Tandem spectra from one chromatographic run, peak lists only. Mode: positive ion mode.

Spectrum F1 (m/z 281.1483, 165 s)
mzs = [281.146, 279.202, 279.077, 274.087, 263.240, 262.149, 248.121, 247.148, 246.162, 235.099, 234.111, 222.186, 221.115, 221.017, 207.179, 194.119, 185.113, 176.111, 176.083, 167.092, 165.090, 149.126, 121.105, 97.064, 84.047]
intensities = [100, 8, 11, 8, 12, 12, 4, 9, 6, 9, 17, 9, 16, 13, 9, 18, 11, 11, 9, 15, 17, 11, 11, 13, 11]

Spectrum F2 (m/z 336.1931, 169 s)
mzs = [334.194, 333.167, 331.209, 320.151, 312.083, 300.152, 290.047, 278.141, 277.169, 256.151, 240.158, 236.124, 223.126, 206.106, 205.090, 197.129, 184.062, 173.127, 173.078, 172.060, 171.118, 166.108, 166.081, 163.109, 152.101, 141.105, 139.111, 137.058, 136.066, 136.011, 120.084, 117.062, 86.093]
intensities = [17, 14, 20, 20, 13, 16, 20, 15, 20, 25, 26, 17, 17, 28, 33, 24, 19, 17, 21, 27, 100, 22, 57, 17, 20, 27, 27, 24, 31, 22, 53, 40, 27]

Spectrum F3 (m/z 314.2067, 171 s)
mzs = [314.211, 312.265, 297.080, 296.154, 295.084, 283.187, 271.244, 269.174, 268.160, 257.179, 256.262, 253.144, 253.107, 251.138, 240.141, 240.111, 237.137, 234.075, 209.107, 201.126, 200.141, 197.235, 191.107, 189.042, 169.060, 166.086, 155.078, 149.061, 146.126, 135.117, 127.090, 106.024, 99.044]
intensities = [100, 21, 23, 31, 29, 21, 10, 31, 42, 30, 21, 17, 26, 20, 21, 28, 33, 22, 14, 20, 25, 7, 6, 23, 13, 15, 43, 79, 23, 30, 22, 33, 28]

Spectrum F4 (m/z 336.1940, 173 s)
mzs = [333.141, 319.174, 308.122, 301.170, 291.165, 289.153, 280.200, 278.104, 277.148, 277.117, 259.140, 247.087, 223.201, 223.110, 208.079, 205.098, 190.115, 189.118, 188.079, 181.050, 179.076, 167.086, 166.082, 143.113, 132.096, 120.076, 111.058, 107.088, 95.090]
intensities = [28, 40, 40, 34, 24, 36, 29, 30, 45, 22, 29, 41, 16, 22, 39, 54, 27, 20, 30, 24, 29, 14, 81, 100, 36, 34, 41, 20, 24]

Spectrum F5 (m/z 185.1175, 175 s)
mzs = [185.115, 170.055, 163.112, 142.982, 125.093, 95.082]
intensities = [100, 15, 20, 9, 13, 16]

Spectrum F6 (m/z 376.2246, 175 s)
mzs = [376.221, 374.245, 355.189, 355.162, 344.196, 329.181, 328.175, 322.226, 319.103, 318.137, 287.743, 269.119, 267.132, 265.148, 245.184, 245.135, 239.173, 234.175, 233.123, 227.163, 219.135, 217.142, 213.158, 202.076, 198.116, 191.038, 188.075, 185.170, 167.123, 166.087, 146.115, 139.076, 131.074, 121.099, 120.059, 86.096]
intensities = [83, 29, 17, 22, 20, 22, 23, 24, 24, 25, 26, 31, 24, 46, 20, 100, 23, 32, 17, 34, 28, 35, 33, 18, 25, 24, 27, 20, 45, 24, 22, 24, 25, 27, 29, 57]

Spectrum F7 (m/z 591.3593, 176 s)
mzs = [591.361, 579.197, 547.341, 503.305, 415.239, 391.186, 371.237, 367.180, 354.223, 353.224, 345.166, 337.125, 318.143, 309.176, 307.185, 296.092, 282.121, 279.132, 273.181, 271.139, 265.167, 258.096, 250.928, 234.164, 233.075, 227.163, 221.133, 219.127, 195.070, 178.113, 177.112, 133.085, 132.106, 129.102, 107.068, 89.061]
intensities = [100, 8, 11, 6, 6, 6, 6, 6, 8, 9, 6, 6, 9, 6, 7, 5, 7, 10, 6, 5, 12, 5, 7, 7, 5, 6, 12, 7, 6, 9, 29, 29, 6, 6, 6, 12]

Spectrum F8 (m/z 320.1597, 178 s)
mzs = [318.224, 302.156, 297.172, 285.990, 283.159, 283.132, 281.150, 278.231, 276.119, 274.114, 273.146, 272.175, 234.141, 233.126, 229.103, 216.105, 212.921, 210.113, 207.142, 194.110, 186.087, 185.133, 174.098, 144.080, 133.086]
intensities = [35, 29, 22, 10, 39, 19, 69, 40, 35, 69, 34, 30, 58, 28, 82, 94, 28, 42, 44, 39, 39, 63, 67, 10, 100]

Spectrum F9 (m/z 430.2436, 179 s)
mzs = [430.242, 428.200, 413.273, 394.197, 383.015, 381.207, 379.167, 368.237, 346.240, 337.148, 335.219, 331.154, 328.127, 322.117, 310.175, 302.094, 286.207, 285.108, 281.111, 273.125, 270.140, 270.077, 264.109, 263.107, 235.136, 226.131, 217.124, 216.121, 213.164, 210.110, 199.182, 195.074, 184.113, 174.153, 166.089, 165.128]
intensities = [100, 5, 6, 5, 7, 7, 5, 5, 6, 6, 5, 5, 8, 6, 7, 9, 7, 7, 6, 6, 6, 9, 9, 6, 6, 5, 14, 54, 4, 6, 9, 7, 6, 9, 9, 9]

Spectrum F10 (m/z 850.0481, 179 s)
mzs = [850.049, 810.011, 809.008, 808.006, 693.979, 677.000, 675.985, 662.863, 655.976, 627.993, 627.182, 603.205, 583.972, 577.225, 563.969, 543.949, 502.993, 460.993, 454.200, 419.231, 359.949, 348.983, 339.935, 339.045, 327.985, 317.962, 302.076, 271.140, 269.906, 267.159, 256.963, 248.913, 236.965, 231.903, 217.089, 167.937]
intensities = [52, 7, 19, 100, 5, 5, 17, 4, 9, 4, 3, 3, 5, 4, 7, 7, 4, 7, 5, 4, 5, 7, 4, 3, 4, 5, 4, 4, 4, 5, 4, 4, 6, 4, 6, 4]

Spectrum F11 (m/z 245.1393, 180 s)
mzs = [245.140, 228.172, 228.130, 228.060, 227.131, 199.065, 198.186, 197.132, 189.109, 185.137, 183.128, 181.126, 171.096, 125.094, 107.087, 95.046]
intensities = [100, 4, 11, 6, 21, 9, 6, 5, 10, 8, 6, 7, 10, 6, 10, 8]

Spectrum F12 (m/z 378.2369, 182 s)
mzs = [378.236, 376.217, 376.178, 373.137, 372.199, 368.170, 360.177, 359.069, 356.184, 355.192, 344.159, 284.174, 280.190, 273.133, 261.153, 250.154, 247.106, 245.083, 234.101, 233.166, 231.121, 230.958, 228.157, 219.144, 214.163, 213.156, 185.805, 185.164, 175.112, 175.082, 169.134, 161.058, 159.075, 130.063, 120.075, 86.097]
intensities = [26, 14, 12, 13, 8, 7, 13, 12, 13, 13, 19, 15, 15, 12, 25, 11, 20, 14, 7, 11, 7, 7, 13, 25, 20, 100, 7, 41, 18, 16, 16, 12, 15, 17, 17, 21]

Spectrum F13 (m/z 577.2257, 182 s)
mzs = [577.224, 575.353, 575.217, 574.305, 538.095, 530.135, 406.208, 394.202, 384.150, 352.211, 352.162, 348.147, 331.121, 317.088, 316.130, 301.162, 298.117, 296.197, 286.138, 282.150, 262.118, 259.068, 253.104, 245.138, 243.135, 232.077, 230.136, 224.107, 211.178, 205.063, 200.100, 186.132, 165.083, 159.098, 95.044, 86.095]
intensities = [100, 19, 41, 21, 24, 14, 21, 20, 18, 16, 22, 15, 17, 14, 37, 15, 17, 21, 22, 15, 26, 15, 21, 26, 15, 22, 40, 21, 19, 15, 21, 25, 21, 26, 34, 29]

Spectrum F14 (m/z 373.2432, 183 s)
mzs = [373.239, 363.237, 357.105, 356.212, 325.222, 306.143, 303.136, 300.049, 289.109, 282.175, 274.187, 261.139, 261.106, 259.085, 257.144, 243.138, 240.124, 238.074, 221.108, 215.121, 214.118, 211.100, 198.129, 197.091, 195.147, 193.087, 191.147, 177.091, 168.081, 167.070, 166.088, 160.133, 133.080, 121.105, 111.042, 100.075]
intensities = [55, 16, 9, 45, 12, 11, 16, 11, 15, 20, 18, 14, 12, 11, 15, 14, 17, 13, 11, 9, 100, 11, 16, 28, 14, 26, 13, 28, 10, 15, 19, 9, 11, 15, 16, 14]

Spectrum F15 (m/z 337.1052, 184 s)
mzs = [337.103, 335.205, 335.178, 320.181, 319.167, 302.166, 299.207, 289.132, 279.155, 251.111, 249.181, 240.138, 240.103, 211.086, 186.111, 151.068]
intensities = [100, 10, 16, 6, 2, 8, 7, 8, 13, 7, 3, 8, 9, 11, 8, 5]

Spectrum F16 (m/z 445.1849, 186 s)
mzs = [445.184, 443.249, 443.201, 443.127, 429.209, 399.177, 393.155, 389.200, 383.100, 381.224, 349.199, 300.158, 287.174, 278.119, 278.089, 267.166, 262.139, 259.120, 255.108, 253.155, 248.174, 237.024, 236.180, 231.168, 213.140, 201.122, 189.050, 187.074, 185.157, 173.126, 158.086, 156.069, 136.072, 129.099, 105.066, 86.095]
intensities = [100, 4, 5, 6, 5, 5, 4, 5, 4, 6, 6, 6, 4, 7, 5, 6, 5, 4, 4, 6, 5, 5, 4, 11, 5, 4, 7, 5, 5, 5, 6, 6, 6, 11, 7, 5]

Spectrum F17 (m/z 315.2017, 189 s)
mzs = [315.199, 313.088, 299.174, 296.189, 296.081, 275.194, 259.195, 257.185, 256.191, 255.167, 253.221, 248.971, 238.158, 237.162, 233.152, 229.150, 219.098, 205.192, 189.086, 187.146, 186.145, 183.107, 160.135, 158.164, 149.058, 129.100, 101.061, 86.094, 85.062, 81.068]
intensities = [100, 7, 14, 14, 12, 16, 25, 18, 20, 86, 13, 6, 17, 71, 23, 15, 12, 24, 5, 19, 21, 20, 39, 16, 35, 18, 27, 20, 18, 16]

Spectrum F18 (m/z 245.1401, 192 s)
mzs = [245.141, 227.126, 200.168, 167.921, 149.098]
intensities = [100, 17, 12, 4, 15]

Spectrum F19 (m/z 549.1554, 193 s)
mzs = [547.177, 545.966, 533.217, 531.300, 526.492, 505.145, 481.259, 421.981, 418.116, 415.187, 402.171, 389.020, 378.103, 368.118, 361.190, 351.150, 343.099, 336.130, 327.123, 309.229, 291.111, 240.123, 228.925, 221.132, 218.107, 204.092, 199.098, 183.102, 181.056, 168.071, 157.097, 153.066, 143.119, 143.101, 95.049, 86.095]
intensities = [30, 31, 30, 44, 31, 39, 64, 42, 38, 47, 37, 36, 43, 35, 39, 33, 56, 62, 47, 49, 34, 56, 77, 48, 38, 47, 34, 38, 100, 36, 71, 36, 86, 35, 35, 66]

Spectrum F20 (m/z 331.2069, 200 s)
mzs = [331.205, 329.193, 314.194, 295.190, 290.103, 284.129, 243.172, 234.130, 233.131, 231.062, 217.153, 217.109, 216.103, 213.099, 211.177, 192.169, 181.154, 172.113, 156.076, 154.130, 149.061, 132.080, 117.057]
intensities = [100, 14, 10, 13, 10, 14, 11, 13, 9, 11, 20, 10, 35, 12, 9, 9, 12, 11, 10, 15, 25, 15, 12]

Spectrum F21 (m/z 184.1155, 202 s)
mzs = [184.113, 177.973, 167.099, 162.173, 161.097, 143.085, 141.961, 135.017]
intensities = [100, 11, 17, 8, 29, 12, 19, 21]

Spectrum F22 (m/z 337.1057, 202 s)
mzs = [335.254, 335.186, 335.127, 333.049, 329.209, 325.869, 309.070, 303.198, 298.165, 297.198, 283.337, 279.155, 279.104, 278.219, 277.198, 277.113, 275.163, 265.081, 254.204, 243.102, 226.102, 221.081, 213.056, 173.090, 87.040]
intensities = [36, 100, 58, 29, 32, 43, 17, 14, 25, 30, 25, 28, 29, 22, 56, 39, 28, 32, 22, 59, 40, 38, 35, 74, 52]

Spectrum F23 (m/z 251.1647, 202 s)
mzs = [246.076, 243.088, 235.110, 235.014, 217.196, 213.091, 207.123, 206.121, 173.132, 167.107, 125.095]
intensities = [44, 49, 35, 29, 62, 74, 21, 100, 62, 79, 59]

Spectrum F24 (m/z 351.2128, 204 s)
mzs = [351.208, 349.160, 335.148, 311.068, 306.139, 305.173, 304.218, 293.140, 289.213, 266.128, 251.124, 246.785, 241.152, 240.103, 235.105, 233.079, 232.056, 201.123, 189.144, 184.074]
intensities = [100, 13, 8, 9, 14, 8, 7, 9, 10, 9, 12, 3, 13, 9, 13, 11, 2, 10, 13, 8]

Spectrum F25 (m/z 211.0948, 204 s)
mzs = [211.091, 191.026, 177.140, 111.116]
intensities = [100, 23, 3, 11]

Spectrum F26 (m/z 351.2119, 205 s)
mzs = [351.214, 349.206, 333.213, 333.164, 329.248, 329.034, 319.187, 317.174, 317.075, 315.172, 314.211, 309.063, 293.139, 283.144, 277.101, 265.071, 251.129, 243.123, 223.096, 215.167, 214.109, 207.123, 206.980, 195.115, 185.130, 156.076, 141.089, 121.037, 100.072, 86.098]
intensities = [100, 4, 2, 3, 4, 2, 4, 4, 1, 4, 4, 3, 5, 4, 4, 5, 4, 5, 1, 4, 6, 6, 4, 4, 3, 6, 4, 5, 4, 5]

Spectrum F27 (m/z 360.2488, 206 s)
mzs = [358.254, 345.134, 343.197, 339.218, 323.169, 316.258, 313.158, 309.215, 291.198, 287.127, 287.113, 284.188, 275.111, 273.224, 272.209, 256.233, 247.170, 237.101, 231.164, 223.071, 216.096, 213.163, 206.113, 203.133, 201.121, 199.144, 193.114, 173.129, 172.155, 171.144, 163.078, 161.128, 160.135, 125.056, 86.099]
intensities = [7, 8, 17, 7, 10, 10, 4, 7, 6, 10, 8, 9, 14, 9, 10, 11, 9, 10, 6, 3, 14, 12, 10, 13, 24, 58, 13, 10, 14, 35, 33, 10, 100, 12, 11]

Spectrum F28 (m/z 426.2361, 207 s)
mzs = [426.237, 424.274, 424.228, 419.246, 409.183, 383.288, 378.270, 369.244, 368.256, 365.167, 350.247, 348.254, 322.221, 296.138, 295.140, 270.168, 268.174, 267.151, 261.162, 241.112, 238.150, 233.162, 214.122, 211.054, 197.134, 195.097, 176.093, 172.117, 155.934, 145.049, 142.050, 133.063, 120.080, 112.086, 101.058, 81.069]
intensities = [81, 54, 24, 24, 23, 19, 21, 18, 21, 27, 23, 20, 18, 21, 52, 22, 23, 100, 33, 21, 18, 19, 27, 24, 21, 23, 24, 29, 21, 23, 26, 25, 56, 24, 29, 18]

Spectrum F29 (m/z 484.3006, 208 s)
mzs = [484.298, 482.291, 451.263, 439.288, 438.312, 422.177, 391.188, 365.246, 349.244, 345.145, 323.149, 321.276, 318.179, 317.099, 316.134, 313.120, 308.182, 292.182, 276.124, 275.191, 269.163, 249.105, 245.158, 242.135, 239.137, 232.072, 217.107, 217.086, 214.120, 209.188, 200.103, 187.098, 177.112, 175.111, 169.130, 121.079]
intensities = [100, 20, 14, 13, 19, 14, 15, 15, 13, 16, 21, 14, 23, 19, 17, 15, 23, 15, 21, 16, 20, 19, 25, 18, 14, 17, 31, 24, 18, 25, 17, 16, 20, 18, 19, 16]

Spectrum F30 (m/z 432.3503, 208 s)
mzs = [432.348, 430.325, 417.197, 417.063, 414.244, 398.232, 395.257, 394.232, 379.260, 377.224, 371.197, 345.156, 344.245, 341.150, 321.204, 312.161, 300.169, 299.118, 298.112, 291.195, 284.205, 283.174, 283.144, 255.156, 249.041, 241.135, 228.151, 224.106, 217.119, 189.099, 180.081, 173.131, 162.100, 162.079, 138.052, 130.067]
intensities = [100, 9, 3, 4, 3, 4, 3, 3, 3, 6, 3, 4, 3, 5, 6, 6, 4, 5, 5, 4, 3, 4, 3, 9, 3, 5, 5, 7, 3, 4, 6, 5, 6, 3, 6, 5]

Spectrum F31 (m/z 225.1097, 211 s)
mzs = [225.112, 207.127, 188.115, 171.115, 140.142]
intensities = [100, 10, 16, 19, 13]

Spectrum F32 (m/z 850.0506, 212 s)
mzs = [850.055, 810.034, 810.001, 809.001, 808.006, 798.451, 697.015, 675.970, 655.977, 637.266, 563.971, 549.185, 544.968, 543.960, 523.969, 505.706, 501.009, 476.658, 425.242, 404.097, 379.104, 351.238, 324.233, 296.190, 287.183, 260.107, 254.972, 252.967, 245.936, 243.939, 236.959, 228.915, 227.117, 186.127, 165.102, 132.011]
intensities = [38, 4, 3, 21, 100, 3, 4, 12, 5, 3, 5, 3, 4, 6, 3, 4, 5, 3, 3, 3, 3, 4, 3, 3, 3, 7, 4, 4, 4, 3, 5, 5, 5, 3, 3, 4]

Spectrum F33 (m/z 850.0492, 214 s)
mzs = [850.051, 808.999, 808.000, 675.990, 658.378, 655.971, 652.304, 593.231, 583.970, 563.970, 503.248, 451.951, 434.964, 431.956, 428.259, 410.296, 382.231, 354.208, 339.923, 319.163, 311.058, 299.927, 297.946, 294.143, 283.149, 272.122, 255.095, 248.916, 246.919, 238.957, 236.959, 233.149, 221.946, 185.128, 134.044, 110.068]
intensities = [47, 18, 100, 14, 5, 4, 4, 3, 7, 4, 4, 9, 5, 3, 3, 3, 7, 3, 3, 4, 5, 7, 3, 5, 3, 4, 3, 6, 3, 3, 9, 3, 8, 4, 3, 3]

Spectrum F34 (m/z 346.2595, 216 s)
mzs = [346.262, 332.935, 330.199, 328.243, 311.178, 307.156, 305.251, 304.256, 295.196, 293.216, 293.198, 291.189, 287.127, 274.189, 261.102, 244.184, 233.115, 216.112, 214.127, 207.182, 196.139, 180.065, 175.002, 160.123, 156.073, 135.068, 132.100, 121.103, 107.086, 83.048]
intensities = [100, 28, 14, 5, 17, 12, 23, 31, 27, 21, 28, 24, 20, 22, 24, 20, 14, 18, 16, 23, 31, 21, 27, 23, 31, 37, 21, 28, 25, 24]

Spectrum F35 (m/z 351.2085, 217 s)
mzs = [351.213, 349.200, 333.204, 329.058, 293.124, 291.116, 290.224, 261.079, 230.140, 192.112, 183.103, 166.084, 165.057, 124.084, 123.076]
intensities = [100, 15, 6, 8, 6, 3, 7, 10, 10, 10, 6, 17, 10, 10, 6]

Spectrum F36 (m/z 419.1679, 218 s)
mzs = [417.350, 402.161, 401.163, 382.260, 376.185, 331.113, 314.194, 304.178, 277.198, 269.092, 266.116, 265.108, 247.101, 246.195, 242.135, 242.067, 235.100, 233.098, 232.174, 224.100, 223.096, 217.091, 205.085, 191.105, 190.064, 177.112, 174.093, 173.059, 167.071, 159.111, 145.065, 133.103, 129.091, 112.088, 99.082, 86.095]
intensities = [18, 29, 68, 11, 11, 18, 13, 15, 15, 14, 18, 92, 16, 11, 12, 12, 77, 12, 14, 11, 15, 42, 100, 13, 13, 12, 13, 64, 64, 16, 14, 11, 17, 13, 13, 15]

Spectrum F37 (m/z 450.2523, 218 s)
mzs = [450.254, 448.294, 435.170, 433.253, 432.247, 414.157, 350.172, 346.245, 314.211, 297.044, 294.208, 293.208, 293.050, 276.219, 267.172, 250.107, 249.124, 239.127, 233.097, 225.123, 201.127, 195.151, 189.115, 185.110, 177.128, 177.046, 173.150, 173.116, 163.144, 159.092, 151.115, 151.079, 141.108, 121.037, 115.958, 109.102]
intensities = [31, 24, 13, 24, 22, 15, 19, 15, 19, 15, 30, 100, 18, 12, 18, 12, 20, 18, 17, 18, 14, 12, 13, 18, 15, 13, 18, 28, 15, 17, 18, 13, 25, 15, 13, 12]

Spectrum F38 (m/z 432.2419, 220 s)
mzs = [432.237, 430.322, 430.223, 415.204, 413.263, 413.209, 406.130, 332.208, 315.156, 311.218, 305.116, 302.038, 299.204, 297.102, 294.210, 293.212, 283.170, 271.173, 259.172, 249.117, 245.160, 242.121, 235.105, 233.151, 233.127, 232.099, 223.158, 217.136, 212.135, 181.060, 179.100, 148.059, 145.103, 115.053, 114.153, 109.099]
intensities = [19, 46, 21, 19, 30, 18, 18, 33, 23, 45, 24, 20, 20, 32, 38, 100, 27, 29, 22, 21, 21, 20, 28, 29, 21, 20, 42, 30, 18, 43, 22, 51, 17, 27, 25, 30]

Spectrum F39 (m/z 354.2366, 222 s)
mzs = [354.233, 352.220, 349.091, 334.207, 308.244, 293.187, 280.211, 275.166, 236.092, 212.093, 175.107, 154.072, 143.104, 120.081]
intensities = [100, 14, 8, 10, 10, 6, 24, 14, 7, 12, 5, 13, 17, 11]

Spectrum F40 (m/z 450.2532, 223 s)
mzs = [450.248, 448.266, 448.226, 435.235, 433.245, 432.244, 413.218, 395.199, 393.237, 383.214, 347.229, 340.230, 336.189, 294.215, 293.241, 293.203, 289.081, 288.132, 268.140, 265.211, 249.149, 229.094, 220.045, 214.188, 211.135, 207.130, 185.045, 173.120, 154.888, 151.033, 139.117, 135.040, 133.100, 122.020, 104.049]
intensities = [31, 23, 31, 15, 27, 13, 20, 5, 21, 18, 21, 7, 33, 26, 7, 18, 28, 23, 31, 18, 26, 35, 5, 25, 29, 20, 25, 100, 8, 31, 33, 29, 13, 8, 24]

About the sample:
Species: Homo sapiens
Instrument: maXis
Preparation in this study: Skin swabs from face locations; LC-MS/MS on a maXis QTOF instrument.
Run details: material: facial skin swab; time: day 14, 0 hours after use; treatment: Colgate facial cleanser
Study: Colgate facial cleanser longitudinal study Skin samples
